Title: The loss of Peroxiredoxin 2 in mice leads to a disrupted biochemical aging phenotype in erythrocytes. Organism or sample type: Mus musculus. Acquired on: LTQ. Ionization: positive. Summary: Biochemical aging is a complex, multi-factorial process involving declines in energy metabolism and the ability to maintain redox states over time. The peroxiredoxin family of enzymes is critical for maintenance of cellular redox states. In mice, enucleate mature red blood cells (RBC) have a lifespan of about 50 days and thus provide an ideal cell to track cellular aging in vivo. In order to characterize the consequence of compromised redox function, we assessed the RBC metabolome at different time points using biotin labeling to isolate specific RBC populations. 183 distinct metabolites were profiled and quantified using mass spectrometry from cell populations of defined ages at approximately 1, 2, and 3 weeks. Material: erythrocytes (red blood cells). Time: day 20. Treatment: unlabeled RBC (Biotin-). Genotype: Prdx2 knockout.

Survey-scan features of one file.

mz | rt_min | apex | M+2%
646.4 | 5.20 | 9.6e5 | -
668.5 | 5.20 | 5.3e5 | -
778.0 | 5.20 | 3.6e5 | -
377.8 | 5.20 | 3.3e5 | -
345.4 | 5.20 | 3.0e5 | -
322.5 | 5.20 | 2.5e5 | -
377.2 | 5.20 | 2.1e5 | -
376.3 | 5.20 | 1.5e5 | -
991.9 | 5.20 | 1.5e5 | -
667.4 | 5.20 | 1.0e5 | -
837.6 | 5.20 | 9.5e4 | -
739.8 | 5.21 | 1.0e5 | -
760.4 | 5.22 | 2.1e5 | -
811.1 | 5.23 | 1.8e5 | -
411.1 | 5.23 | 9.5e4 | -
660.3 | 5.23 | 1.2e5 | -
260.0 | 5.24 | 5.2e5 | -
297.2 | 5.24 | 2.5e5 | -
292.0 | 5.24 | 2.0e5 | -
243.2 | 5.24 | 1.9e5 | -
367.3 | 5.24 | 1.2e5 | -
546.2 | 5.24 | 1.1e5 | -
774.4 | 5.25 | 3.0e5 | 23
445.3 | 5.26 | 1.4e5 | -
423.1 | 5.27 | 3.9e5 | -
439.3 | 5.27 | 1.1e5 | -
329.9 | 5.28 | 7.2e5 | -
862.9 | 5.28 | 2.5e5 | 17
313.2 | 5.28 | 2.1e5 | -
322.4 | 5.28 | 1.7e5 | -
371.9 | 5.28 | 1.6e5 | -
747.2 | 5.28 | 1.6e5 | -
752.7 | 5.28 | 1.5e5 | -
863.1 | 5.28 | 2.5e5 | 17
335.2 | 5.28 | 2.1e5 | -
329.2 | 5.28 | 1.5e5 | -
857.6 | 5.28 | 1.4e5 | -
857.1 | 5.28 | 1.1e5 | -
440.1 | 5.28 | 9.6e4 | -
419.1 | 5.29 | 1.2e6 | -
337.9 | 5.29 | 1.7e5 | -
290.1 | 5.29 | 1.2e5 | -
835.3 | 5.29 | 1.2e5 | -
477.3 | 5.29 | 9.6e4 | -
856.3 | 5.29 | 9.3e4 | -
279.0 | 5.30 | 8.4e5 | -
859.0 | 5.30 | 5.3e5 | 21
435.3 | 5.30 | 4.0e5 | -
441.3 | 5.30 | 3.7e5 | -
301.2 | 5.30 | 1.8e5 | -
834.9 | 5.30 | 1.6e5 | -
434.3 | 5.30 | 1.6e5 | -
811.1 | 5.30 | 1.1e5 | -
295.3 | 5.30 | 1.0e5 | -
720.0 | 5.30 | 9.3e4 | 29
852.8 | 5.30 | 2.2e5 | -
394.2 | 5.30 | 1.1e5 | -
274.1 | 5.31 | 8.3e5 | -
257.2 | 5.31 | 3.3e5 | -
477.9 | 5.31 | 2.3e5 | -
399.2 | 5.31 | 2.3e5 | -
311.3 | 5.31 | 2.2e5 | -
305.9 | 5.31 | 2.0e5 | -
728.8 | 5.31 | 1.5e5 | -
305.2 | 5.31 | 1.1e5 | -
386.2 | 5.31 | 1.1e5 | -
376.0 | 5.34 | 1.5e5 | -
381.2 | 5.34 | 9.9e4 | -
291.3 | 5.34 | 9.8e4 | -
400.1 | 5.35 | 4.7e5 | -
405.3 | 5.35 | 1.5e5 | -
290.1 | 5.36 | 2.1e5 | -
396.1 | 5.36 | 1.1e6 | -
401.3 | 5.36 | 3.3e5 | 16
398.1 | 5.36 | 9.9e4 | -
344.1 | 5.37 | 1.2e5 | -
525.4 | 5.37 | 3.1e5 | -
304.1 | 5.37 | 2.5e5 | -
550.7 | 5.37 | 1.7e5 | -
380.1 | 5.37 | 1.5e5 | -
288.1 | 5.37 | 1.4e5 | -
302.1 | 5.37 | 1.1e5 | -
520.1 | 5.38 | 6.1e5 | 10
397.1 | 5.38 | 2.8e5 | -
330.1 | 5.38 | 1.5e5 | -
810.7 | 5.39 | 2.5e5 | -
826.3 | 5.39 | 1.5e5 | -
806.5 | 5.39 | 1.1e5 | -
394.5 | 5.40 | 2.3e5 | -
214.3 | 5.40 | 2.0e5 | -
348.0 | 5.40 | 1.1e5 | -
805.5 | 5.41 | 1.3e5 | -
400.2 | 5.41 | 1.3e5 | -
352.1 | 5.41 | 1.2e5 | -
782.5 | 5.41 | 9.9e4 | -
472.1 | 5.41 | 6.9e5 | 8
380.2 | 5.41 | 2.8e5 | -
477.4 | 5.41 | 2.4e5 | -
478.3 | 5.41 | 1.4e5 | -
526.2 | 5.43 | 7.0e5 | -
